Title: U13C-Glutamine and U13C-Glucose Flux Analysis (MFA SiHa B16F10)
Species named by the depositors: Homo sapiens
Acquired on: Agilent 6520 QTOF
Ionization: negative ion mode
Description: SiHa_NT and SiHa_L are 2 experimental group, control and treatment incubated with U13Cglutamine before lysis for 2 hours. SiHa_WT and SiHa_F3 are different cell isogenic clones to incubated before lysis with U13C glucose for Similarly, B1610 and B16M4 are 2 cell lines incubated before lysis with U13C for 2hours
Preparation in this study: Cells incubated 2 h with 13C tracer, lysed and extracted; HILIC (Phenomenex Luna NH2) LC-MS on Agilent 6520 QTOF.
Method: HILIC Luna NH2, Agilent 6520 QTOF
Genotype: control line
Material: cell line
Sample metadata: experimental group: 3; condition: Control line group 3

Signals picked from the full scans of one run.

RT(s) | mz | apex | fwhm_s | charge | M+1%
813 | 305.033 | 1.1e3 | 8 | - | -
813 | 202.054 | 1.1e3 | 45 | - | -
814 | 433.291 | 1.0e3 | 29 | - | -
815 | 267.093 | 1.3e3 | 32 | - | -
815 | 982.995 | 1.2e3 | 20 | - | -
816 | 268.920 | 1.0e3 | 9 | - | -
817 | 146.099 | 3.0e3 | 15 | - | -
817 | 397.019 | 2.5e3 | 44 | - | -
817 | 502.982 | 1.6e3 | 44 | - | -
817 | 256.955 | 1.0e3 | 12 | - | -
818 | 167.080 | 2.8e3 | 45 | - | -
818 | 247.043 | 1.9e3 | 12 | - | -
818 | 328.890 | 1.7e3 | 54 | - | -
818 | 406.158 | 1.1e3 | 52 | - | -
819 | 164.968 | 2.9e3 | 38 | - | -
819 | 263.069 | 2.2e3 | 30 | - | -
819 | 192.070 | 1.4e3 | 128 | - | -
819 | 331.267 | 1.1e3 | 100 | - | -
819 | 234.925 | 1.1e3 | 27 | - | -
820 | 357.026 | 3.1e3 | 48 | - | -
820 | 291.056 | 2.9e3 | 46 | - | -
821 | 163.046 | 1.1e3 | 13 | - | -
821 | 300.902 | 1.0e3 | 15 | - | -
821 | 262.924 | 1.0e3 | 45 | - | -
822 | 350.870 | 1.6e3 | 89 | - | -
823 | 251.063 | 2.4e3 | 45 | - | -
823 | 238.903 | 1.1e3 | 48 | - | -
824 | 568.953 | 1.4e3 | 39 | - | -
824 | 268.925 | 1.1e3 | 14 | - | -
824 | 261.128 | 1.0e3 | 13 | - | -
825 | 462.990 | 2.1e3 | 43 | - | -
825 | 246.901 | 1.1e3 | 9 | - | -
825 | 473.287 | 1.0e3 | 32 | - | -
826 | 285.050 | 1.8e3 | 6 | - | -
826 | 253.021 | 1.7e3 | 34 | - | -
826 | 289.064 | 1.6e3 | 17 | - | -
826 | 1001.919 | 1.4e3 | 289 | 1 | 25
826 | 292.890 | 1.1e3 | 16 | - | -
826 | 540.821 | 1.1e3 | 33 | - | -
826 | 178.935 | 1.1e3 | 29 | - | -
827 | 724.077 | 1.4e3 | 16 | - | -
827 | 322.887 | 1.3e3 | 69 | - | -
828 | 310.881 | 1.5e3 | 10 | - | -
828 | 275.105 | 1.4e3 | 71 | - | -
828 | 328.893 | 1.3e3 | 26 | - | -
828 | 344.869 | 1.1e3 | 55 | - | -
829 | 158.951 | 1.8e3 | 88 | - | -
829 | 667.118 | 1.6e3 | 20 | - | -
829 | 244.907 | 1.4e3 | 88 | - | -
829 | 275.107 | 1.4e3 | 24 | - | -
829 | 352.863 | 1.1e3 | 45 | - | -
830 | 124.964 | 2.1e3 | 55 | - | -
830 | 663.103 | 1.2e3 | 23 | - | -
830 | 150.935 | 1.1e3 | 42 | - | -
831 | 706.044 | 1.8e3 | 13 | - | -
832 | 233.048 | 2.0e3 | 42 | - | -
832 | 567.051 | 1.6e3 | 24 | - | -
832 | 728.046 | 1.0e3 | 24 | - | -
832 | 584.016 | 1.0e3 | 19 | - | -
833 | 545.070 | 2.0e3 | 25 | - | -
833 | 258.984 | 1.1e3 | 10 | - | -
834 | 174.059 | 2.1e3 | 110 | - | -
834 | 684.083 | 1.6e3 | 23 | - | -
835 | 247.047 | 1.6e3 | 14 | - | -
835 | 193.056 | 1.3e3 | 25 | - | -
835 | 202.053 | 1.1e3 | 77 | - | -
836 | 256.915 | 1.1e3 | 39 | - | -
836 | 304.170 | 1.0e3 | 52 | - | -
836 | 461.289 | 9.9e2 | 23 | - | -
838 | 806.988 | 1.5e3 | 210 | - | -
838 | 189.942 | 1.0e3 | 69 | - | -
840 | 310.882 | 1.7e3 | 6 | - | -
840 | 310.931 | 1.2e3 | 6 | - | -
841 | 140.940 | 1.1e3 | 54 | - | -
841 | 246.901 | 1.0e3 | 24 | - | -
843 | 285.095 | 1.7e3 | 9 | 1 | 32
843 | 255.026 | 1.4e3 | 11 | - | -
844 | 247.053 | 1.5e3 | 8 | - | -
844 | 234.924 | 1.0e3 | 10 | - | -
845 | 204.914 | 2.4e3 | 51 | - | -
845 | 155.946 | 2.1e3 | 8 | - | -
845 | 162.961 | 2.1e3 | 58 | - | -
845 | 276.941 | 1.7e3 | 24 | - | -
845 | 233.924 | 1.1e3 | 35 | - | -
848 | 216.922 | 2.0e3 | 92 | - | -
848 | 238.901 | 1.1e3 | 16 | - | -
849 | 271.097 | 1.6e3 | 99 | - | -
849 | 447.274 | 1.2e3 | 46 | - | -
850 | 289.065 | 1.1e3 | 6 | - | -
852 | 275.104 | 1.3e3 | 18 | - | -
853 | 263.071 | 1.0e3 | 12 | - | -
854 | 198.911 | 1.5e3 | 64 | - | -
854 | 289.062 | 1.3e3 | 5 | - | -
854 | 234.927 | 1.2e3 | 30 | - | -
855 | 233.045 | 2.4e3 | 10 | - | -
855 | 164.968 | 2.1e3 | 14 | - | -
855 | 258.922 | 1.4e3 | 32 | - | -
857 | 255.022 | 1.3e3 | 38 | - | -
857 | 982.993 | 1.1e3 | 8 | - | -
857 | 325.028 | 1.0e3 | 25 | - | -
858 | 285.098 | 1.7e3 | 80 | - | -
858 | 285.047 | 1.7e3 | 62 | - | -
858 | 432.262 | 1.1e3 | 62 | - | -
860 | 256.908 | 1.9e3 | 9 | - | -
860 | 232.062 | 1.3e3 | 33 | - | -
860 | 235.181 | 1.2e3 | 83 | - | -
861 | 254.906 | 1.4e3 | 27 | - | -
861 | 275.108 | 1.3e3 | 9 | - | -
863 | 280.894 | 1.1e3 | 8 | - | -
864 | 247.050 | 1.9e3 | 17 | - | -
864 | 255.028 | 1.2e3 | 8 | - | -
864 | 289.066 | 1.2e3 | 10 | - | -
866 | 162.962 | 1.1e3 | 35 | - | -
867 | 196.930 | 2.3e3 | 25 | - | -
867 | 399.988 | 1.6e3 | 6 | - | -
867 | 222.932 | 1.0e3 | 17 | - | -
867 | 240.893 | 1.0e3 | 25 | - | -
868 | 228.933 | 2.5e3 | 34 | - | -
868 | 282.100 | 1.4e3 | 9 | - | -
868 | 249.034 | 1.1e3 | 8 | - | -
868 | 154.063 | 1.1e3 | 23 | - | -
868 | 432.266 | 1.0e3 | 8 | - | -
869 | 214.936 | 1.8e3 | 25 | - | -
869 | 283.264 | 1.3e3 | 61 | - | -
869 | 146.034 | 1.2e3 | 12 | - | -
869 | 583.054 | 1.2e3 | 19 | - | -
869 | 384.014 | 1.1e3 | 11 | - | -
870 | 322.012 | 1.9e3 | 25 | - | -
870 | 208.071 | 1.4e3 | 48 | - | -
870 | 310.006 | 1.2e3 | 20 | - | -
870 | 350.008 | 1.1e3 | 23 | - | -
871 | 152.013 | 1.9e3 | 15 | - | -
871 | 328.165 | 1.2e3 | 20 | - | -
871 | 382.031 | 1.1e3 | 19 | - | -
871 | 357.170 | 1.0e3 | 17 | - | -
872 | 483.095 | 3.2e3 | 17 | 1 | 20
872 | 399.986 | 1.9e3 | 19 | - | -
872 | 240.955 | 1.1e3 | 19 | - | -
872 | 475.298 | 1.0e3 | 54 | - | -
873 | 461.112 | 2.3e3 | 16 | 1 | 24
873 | 218.912 | 2.3e3 | 28 | - | -
873 | 118.954 | 1.8e3 | 24 | - | -
873 | 282.098 | 1.6e3 | 24 | - | -
873 | 358.110 | 1.4e3 | 20 | - | -
873 | 286.045 | 1.1e3 | 24 | - | -
873 | 358.010 | 9.9e2 | 9 | - | -
874 | 178.974 | 1.7e3 | 22 | - | -
874 | 280.039 | 1.6e3 | 13 | - | -
874 | 236.923 | 1.5e3 | 14 | - | -
874 | 200.901 | 1.5e3 | 19 | - | -
874 | 449.106 | 1.4e3 | 21 | - | -
874 | 262.936 | 1.3e3 | 18 | - | -
874 | 340.915 | 1.1e3 | 22 | - | -
874 | 420.010 | 1.0e3 | 21 | - | -
874 | 644.171 | 9.9e2 | 7 | - | -
875 | 95.963 | 3.0e3 | 21 | - | -
875 | 256.899 | 2.9e3 | 25 | - | -
875 | 288.920 | 1.8e3 | 32 | - | -
875 | 261.126 | 1.2e3 | 21 | - | -
876 | 167.036 | 2.7e3 | 21 | - | -
876 | 521.078 | 2.3e3 | 16 | - | -
876 | 274.905 | 1.8e3 | 23 | - | -
876 | 561.072 | 1.7e3 | 19 | 1 | 28
876 | 236.920 | 1.2e3 | 15 | - | -
877 | 461.288 | 1.1e3 | 29 | - | -
878 | 233.048 | 2.0e3 | 22 | - | -
879 | 356.023 | 2.6e3 | 24 | - | -
880 | 193.054 | 1.2e3 | 32 | - | -
880 | 291.097 | 1.1e3 | 10 | - | -
881 | 123.994 | 2.1e3 | 24 | - | -
881 | 198.964 | 1.6e3 | 11 | - | -
881 | 399.989 | 1.2e3 | 12 | - | -
881 | 196.995 | 1.1e3 | 49 | - | -
882 | 152.015 | 1.4e3 | 8 | - | -
884 | 247.048 | 2.0e3 | 20 | - | -
885 | 146.031 | 1.1e3 | 16 | - | -
886 | 253.022 | 1.7e3 | 51 | - | -
886 | 178.979 | 1.1e3 | 24 | - | -
887 | 249.045 | 1.1e3 | 6 | - | -
888 | 416.268 | 1.5e3 | 118 | - | -
888 | 318.149 | 1.2e3 | 35 | - | -
889 | 467.034 | 1.1e3 | 22 | - | -
890 | 294.899 | 2.2e3 | 28 | - | -
891 | 275.107 | 1.5e3 | 32 | - | -
891 | 263.004 | 1.3e3 | 25 | - | -
891 | 198.914 | 1.1e3 | 18 | - | -
893 | 272.055 | 3.0e3 | 4 | - | -
893 | 196.928 | 1.8e3 | 20 | - | -
893 | 447.274 | 1.2e3 | 63 | - | -
893 | 254.908 | 1.2e3 | 10 | - | -
893 | 173.107 | 1.1e3 | 16 | - | -
894 | 983.002 | 1.4e3 | 120 | - | -
895 | 263.009 | 1.9e3 | 8 | - | -
895 | 208.071 | 1.4e3 | 35 | - | -
895 | 432.262 | 1.2e3 | 40 | - | -
895 | 164.964 | 1.1e3 | 15 | - | -
896 | 171.007 | 1.6e3 | 13 | - | -
896 | 294.035 | 1.1e3 | 13 | - | -
897 | 196.994 | 1.4e3 | 37 | - | -
897 | 473.287 | 1.1e3 | 98 | - | -
